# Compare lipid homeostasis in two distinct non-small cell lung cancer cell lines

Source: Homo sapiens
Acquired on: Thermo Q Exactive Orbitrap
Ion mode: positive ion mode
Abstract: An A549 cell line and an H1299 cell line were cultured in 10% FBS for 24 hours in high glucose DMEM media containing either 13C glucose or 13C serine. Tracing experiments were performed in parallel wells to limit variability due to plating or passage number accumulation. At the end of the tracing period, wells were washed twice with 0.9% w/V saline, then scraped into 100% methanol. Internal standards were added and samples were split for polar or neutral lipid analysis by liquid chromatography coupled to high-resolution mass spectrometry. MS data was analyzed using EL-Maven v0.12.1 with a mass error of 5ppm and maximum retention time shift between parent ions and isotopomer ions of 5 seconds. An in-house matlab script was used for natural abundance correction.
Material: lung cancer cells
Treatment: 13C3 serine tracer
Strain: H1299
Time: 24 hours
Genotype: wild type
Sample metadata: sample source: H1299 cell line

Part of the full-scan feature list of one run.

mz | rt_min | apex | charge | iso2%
522.5153 | 13.41 | 1.0e7 | 1 | 6
728.6036 | 13.41 | 3.5e6 | 1 | 34
856.5822 | 13.41 | 2.7e6 | 1 | -
740.5562 | 13.41 | 1.9e6 | 1 | -
540.5258 | 13.42 | 5.0e6 | 1 | 8
794.5669 | 13.42 | 4.8e6 | 1 | -
772.5852 | 13.42 | 1.4e8 | 1 | 13
834.6005 | 13.42 | 5.9e7 | 1 | 17
820.5845 | 13.42 | 3.3e6 | 1 | -
790.5739 | 13.43 | 1.5e7 | 1 | -
730.5386 | 13.43 | 7.5e6 | 1 | -
792.5531 | 13.43 | 5.0e6 | 1 | -
908.6167 | 13.43 | 2.7e6 | 1 | 13
748.5273 | 13.46 | 1.0e8 | 1 | 18
770.5096 | 13.46 | 4.0e6 | 1 | -
1518.1480 | 13.46 | 2.7e6 | 1 | -
657.2348 | 13.46 | 2.1e6 | - | -
778.5369 | 13.46 | 1.7e6 | 1 | -
665.5826 | 13.47 | 2.4e7 | 1 | 9
1506.1472 | 13.47 | 1.7e6 | 1 | 49
734.5696 | 13.48 | 4.3e8 | 1 | 12
610.1839 | 13.48 | 1.3e7 | 1 | 28
756.5510 | 13.49 | 1.2e7 | 1 | -
1468.1324 | 13.49 | 5.2e6 | 1 | 39
766.5739 | 13.50 | 4.2e7 | 1 | 9
884.6163 | 13.50 | 8.7e6 | 1 | 20
796.5849 | 13.50 | 8.2e6 | 1 | 14
757.7077 | 13.50 | 6.2e6 | 1 | 15
754.5382 | 13.50 | 5.1e6 | 1 | -
692.5222 | 13.50 | 2.4e6 | 1 | 61
792.5896 | 13.51 | 2.3e7 | 1 | 12
766.6775 | 13.51 | 1.3e7 | 1 | 10
746.5095 | 13.51 | 5.1e6 | 1 | -
745.5936 | 13.51 | 4.7e6 | - | -
704.5587 | 13.51 | 3.4e6 | 1 | -
1458.0907 | 13.51 | 1.7e6 | 1 | 42
724.5278 | 13.52 | 1.4e8 | 1 | 15
734.9654 | 13.52 | 3.2e6 | 2 | -
742.5741 | 13.53 | 7.4e6 | 1 | -
846.6001 | 13.53 | 1.9e6 | 1 | -
842.5693 | 13.53 | 1.9e6 | 1 | 69
821.6010 | 13.53 | 1.7e6 | - | -
810.6001 | 13.54 | 1.1e8 | 1 | 13
860.6160 | 13.54 | 5.6e6 | 1 | 16
816.5898 | 13.54 | 4.6e6 | 1 | 28
700.5276 | 13.54 | 2.4e6 | 1 | 15
1545.1656 | 13.54 | 1.6e6 | - | -
553.5679 | 13.55 | 1.3e7 | 1 | 7
571.5784 | 13.55 | 8.9e6 | 1 | 7
822.6007 | 13.55 | 4.5e6 | - | -
1494.1477 | 13.55 | 4.3e6 | 1 | 47
769.5568 | 13.55 | 4.1e6 | - | -
735.9686 | 13.55 | 2.3e6 | 2 | -
774.5417 | 13.56 | 1.5e7 | 1 | 20
744.5904 | 13.56 | 9.4e6 | - | -
1570.1782 | 13.56 | 3.8e6 | 1 | -
1484.1050 | 13.56 | 3.1e6 | 1 | 60
706.5732 | 13.56 | 2.9e6 | 1 | 10
768.5884 | 13.56 | 4.2e7 | 1 | 12
974.7497 | 13.56 | 2.0e6 | 1 | 49
783.5698 | 13.59 | 1.7e7 | - | -
798.5998 | 13.59 | 6.0e6 | - | -
1528.1690 | 13.59 | 2.8e6 | 1 | 47
1542.1445 | 13.59 | 2.4e6 | 1 | 84
1520.1631 | 13.60 | 1.1e8 | 1 | 46
823.6038 | 13.60 | 2.3e6 | - | -
760.5854 | 13.61 | 2.3e9 | 1 | 12
782.5662 | 13.62 | 3.4e7 | - | -
818.6061 | 13.62 | 4.8e6 | 1 | -
718.5381 | 13.63 | 5.1e7 | 1 | 77
1478.1163 | 13.63 | 4.2e6 | 1 | 101
1510.1212 | 13.63 | 3.4e6 | 1 | 50
799.6033 | 13.63 | 3.1e6 | 1 | -
730.5736 | 13.63 | 2.3e6 | 1 | -
691.5977 | 13.63 | 2.2e6 | 1 | -
784.5708 | 13.63 | 2.0e6 | - | -
750.5442 | 13.64 | 3.8e7 | 1 | 20
722.5503 | 13.64 | 2.9e6 | 1 | -
577.5188 | 13.64 | 2.6e6 | 1 | -
798.5411 | 13.64 | 1.6e6 | - | -
748.5856 | 13.68 | 1.1e7 | 1 | 10
1546.1793 | 13.69 | 1.9e7 | 1 | 48
733.5938 | 13.69 | 2.5e6 | - | -
794.6048 | 13.69 | 2.8e7 | 1 | 15
848.6174 | 13.69 | 1.7e6 | 1 | -
732.5902 | 13.71 | 5.5e6 | - | -
1572.1952 | 13.72 | 3.2e7 | 1 | 53
1530.1479 | 13.72 | 3.9e6 | - | -
752.5602 | 13.72 | 2.5e6 | 1 | 29
1589.2254 | 13.73 | 1.6e6 | 1 | 66
803.6314 | 13.74 | 3.2e7 | 1 | 14
786.6011 | 13.75 | 1.3e9 | 1 | 13
744.5541 | 13.75 | 1.3e8 | 1 | 40
834.6008 | 13.75 | 3.6e7 | 1 | -
808.5823 | 13.75 | 2.5e7 | 1 | -
792.5531 | 13.75 | 2.1e7 | 1 | 66
1531.1514 | 13.75 | 4.2e6 | 1 | 39
766.5364 | 13.75 | 4.0e6 | 1 | -
603.5348 | 13.75 | 3.3e6 | 1 | 11
1576.2077 | 13.75 | 1.7e6 | 1 | -
762.5438 | 13.76 | 2.5e6 | 1 | -
726.5440 | 13.78 | 4.0e6 | 1 | 17
1597.1984 | 13.78 | 3.6e6 | - | -
1554.1462 | 13.80 | 2.8e6 | 1 | 102
628.5382 | 13.80 | 2.1e6 | 1 | -
1622.2085 | 13.80 | 2.0e6 | - | -
773.5707 | 13.80 | 1.9e6 | - | -
1537.1028 | 13.80 | 1.6e6 | 1 | -
1598.2023 | 13.81 | 1.9e6 | 1 | -
768.5545 | 13.83 | 1.5e8 | 1 | 76
738.5434 | 13.83 | 5.5e6 | 1 | 18
790.5355 | 13.83 | 4.9e6 | 1 | 40
627.5346 | 13.83 | 3.9e6 | - | -
1596.1950 | 13.83 | 3.4e6 | - | -
1623.2136 | 13.83 | 2.1e6 | 1 | 21
810.6007 | 13.83 | 1.5e8 | 1 | -
836.6164 | 13.83 | 9.3e7 | 1 | 14
860.6168 | 13.83 | 9.1e6 | 1 | -
832.5830 | 13.83 | 4.0e6 | 1 | -
676.5278 | 13.83 | 1.7e6 | 1 | 21
718.5748 | 13.84 | 4.0e7 | 1 | -
770.6053 | 13.84 | 1.4e7 | 1 | 15
669.4370 | 13.84 | 1.8e6 | 2 | -
537.5354 | 13.87 | 8.1e6 | 1 | 8
824.6166 | 13.87 | 4.3e6 | 1 | 18
886.6327 | 13.87 | 4.1e6 | 1 | 17
858.5989 | 13.87 | 2.7e6 | 1 | -
794.5698 | 13.90 | 1.3e7 | 1 | 62
720.5903 | 13.91 | 1.0e8 | 1 | 10
742.5727 | 13.91 | 2.8e6 | 1 | -
737.5856 | 13.92 | 2.6e7 | 1 | 11
550.6286 | 13.92 | 4.3e6 | 1 | -
782.6062 | 13.92 | 1.9e6 | 1 | -
815.6256 | 13.92 | 1.8e6 | - | -
774.6016 | 13.93 | 1.1e8 | 1 | 11
732.5541 | 13.93 | 1.0e7 | 1 | 51
820.5853 | 13.93 | 5.2e6 | 1 | -
738.6239 | 13.93 | 2.7e6 | 1 | 17
779.6323 | 13.94 | 8.0e7 | 1 | 14
862.6324 | 13.94 | 6.2e7 | 1 | 16
778.6264 | 13.94 | 3.1e6 | - | -
884.6142 | 13.94 | 2.3e6 | - | -
702.5436 | 13.95 | 3.6e7 | 1 | 15
575.5406 | 13.97 | 5.2e6 | 1 | 9
744.5908 | 13.97 | 7.3e7 | 1 | -
684.2032 | 13.97 | 7.4e6 | 1 | 39
540.5036 | 13.97 | 7.0e6 | 1 | 8
829.6481 | 13.98 | 2.7e7 | 1 | 13
766.5730 | 13.98 | 2.9e6 | 1 | -
754.5652 | 13.99 | 7.2e6 | 1 | 4
704.5600 | 14.02 | 1.8e6 | 1 | 33
746.6063 | 14.04 | 2.2e8 | 1 | 12
800.6169 | 14.04 | 6.2e7 | 1 | 13
770.5705 | 14.04 | 1.7e7 | 1 | 71
768.5885 | 14.04 | 9.5e6 | 1 | -
764.6401 | 14.04 | 4.7e6 | 1 | 13
758.5698 | 14.04 | 4.7e6 | 1 | -
822.5983 | 14.04 | 3.0e6 | 1 | -
732.5905 | 14.04 | 1.7e6 | 1 | -
851.6346 | 14.04 | 1.6e6 | - | -
681.4841 | 14.04 | 2.0e6 | 1 | -
779.5686 | 14.04 | 1.6e6 | - | -
663.4541 | 14.06 | 9.4e7 | 1 | 11
776.5593 | 14.06 | 4.1e7 | 1 | -
798.5412 | 14.06 | 2.7e6 | 1 | -
912.6484 | 14.06 | 2.4e6 | - | -
812.6164 | 14.07 | 7.0e7 | 1 | 14
728.5596 | 14.07 | 9.6e6 | 1 | 14
818.6060 | 14.07 | 6.7e6 | 1 | -
680.4806 | 14.07 | 4.7e6 | - | -
759.6375 | 14.07 | 2.6e6 | 1 | 19
685.4357 | 14.07 | 2.5e6 | 1 | 10
770.6061 | 14.09 | 1.6e7 | 1 | -
1134.7889 | 14.09 | 7.1e6 | 1 | 60
795.5741 | 14.09 | 3.2e6 | - | -
972.7719 | 14.09 | 1.6e6 | 1 | -
756.6351 | 14.10 | 2.3e6 | 1 | 21
734.6059 | 14.11 | 2.1e6 | 1 | -
720.5553 | 14.11 | 2.0e6 | 1 | 54
752.5595 | 14.13 | 9.3e7 | 1 | 16
558.5094 | 14.13 | 3.5e6 | 1 | -
762.6010 | 14.14 | 1.1e8 | 1 | 12
778.5749 | 14.14 | 3.2e7 | 1 | 18
794.7097 | 14.14 | 2.8e7 | 1 | 12
794.6061 | 14.14 | 2.5e7 | 1 | -
523.4723 | 14.14 | 6.4e6 | 1 | 7
785.6538 | 14.14 | 6.2e6 | 1 | 23
796.7388 | 14.14 | 5.5e6 | 1 | 16
774.5413 | 14.14 | 5.2e6 | 1 | -
800.5571 | 14.14 | 2.3e6 | 1 | -
772.6219 | 14.15 | 2.7e7 | 1 | 12
581.5998 | 14.15 | 1.1e7 | 1 | 8
784.5837 | 14.15 | 4.7e6 | 1 | -
888.6482 | 14.15 | 4.2e6 | 1 | 19
850.6328 | 14.15 | 2.7e6 | - | -
875.6481 | 14.15 | 1.6e6 | - | -
820.6218 | 14.16 | 1.8e7 | 1 | -
599.6104 | 14.16 | 9.5e6 | 1 | 8
860.6142 | 14.19 | 2.5e6 | - | -
838.6322 | 14.20 | 5.2e7 | 1 | 17
